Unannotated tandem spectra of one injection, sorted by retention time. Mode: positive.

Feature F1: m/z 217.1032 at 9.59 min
msms = {
    90.9722: 75,
    134.0970: 84,
    145.0730: 87,
    157.0237: 66,
    163.1094: 69,
    175.1008: 94,
    177.1477: 56,
    200.1194: 62,
    201.0888: 53,
    217.1058: 999
}

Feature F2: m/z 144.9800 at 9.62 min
msms = {
    85.0380: 109,
    104.0449: 107,
    121.9645: 999,
    128.0477: 41,
    131.9606: 151,
    144.9815: 208
}

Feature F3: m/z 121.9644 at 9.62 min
msms = {
    82.0642: 999,
    82.9387: 529,
    96.0780: 588,
    121.9667: 725
}

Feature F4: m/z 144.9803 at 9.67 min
msms = {
    104.0462: 67,
    121.9645: 999,
    131.9589: 245,
    144.9811: 405
}

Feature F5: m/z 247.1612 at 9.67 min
msms = {
    124.0851: 999,
    125.0899: 100,
    189.1063: 48,
    206.1380: 67,
    231.1329: 48
}

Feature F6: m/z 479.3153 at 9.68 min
msms = {
    98.9833: 343,
    104.0055: 599,
    124.9356: 528,
    137.1082: 285,
    142.9469: 228,
    158.9602: 285,
    160.9128: 328,
    172.0167: 457,
    192.1443: 428,
    195.1235: 257,
    205.1097: 457,
    216.9332: 471,
    226.9509: 542,
    228.9805: 328,
    243.9396: 814,
    247.0524: 542,
    292.0116: 314,
    292.0462: 442,
    311.0307: 414,
    311.1344: 642,
    311.9315: 343,
    331.1249: 271,
    362.8704: 285,
    406.2907: 314,
    435.3623: 999,
    436.3643: 314,
    443.8467: 285,
    459.2812: 485,
    476.4342: 314,
    477.2510: 528,
    477.3236: 243
}

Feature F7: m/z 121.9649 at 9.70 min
msms = {
    94.0554: 999,
    105.0668: 718
}

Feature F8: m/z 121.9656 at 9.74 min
msms = {
    82.0480: 404,
    121.9677: 999
}

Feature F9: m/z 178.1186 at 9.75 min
msms = {
    91.0559: 158,
    95.0605: 70,
    119.0480: 150,
    134.0835: 50,
    136.0897: 50,
    137.0819: 96,
    137.1039: 50,
    147.0892: 46,
    150.0879: 64,
    161.0458: 48,
    163.1141: 64,
    178.1206: 999
}

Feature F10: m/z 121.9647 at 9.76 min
msms = {
    96.0630: 127,
    121.9663: 999
}

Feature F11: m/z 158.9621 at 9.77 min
msms = {
    90.9755: 999,
    99.0531: 42,
    117.0382: 48,
    118.0653: 46
}

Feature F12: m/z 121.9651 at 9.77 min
msms = {
    121.9709: 377,
    122.0701: 806,
    122.0942: 999
}

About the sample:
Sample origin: Homo sapiens
Instrument: maXis
Study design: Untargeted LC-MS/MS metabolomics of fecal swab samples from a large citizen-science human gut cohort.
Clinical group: unhealthy (not otherwise specified)
Material: feces
Extract: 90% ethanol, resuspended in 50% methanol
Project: AmericanGut3K dataset
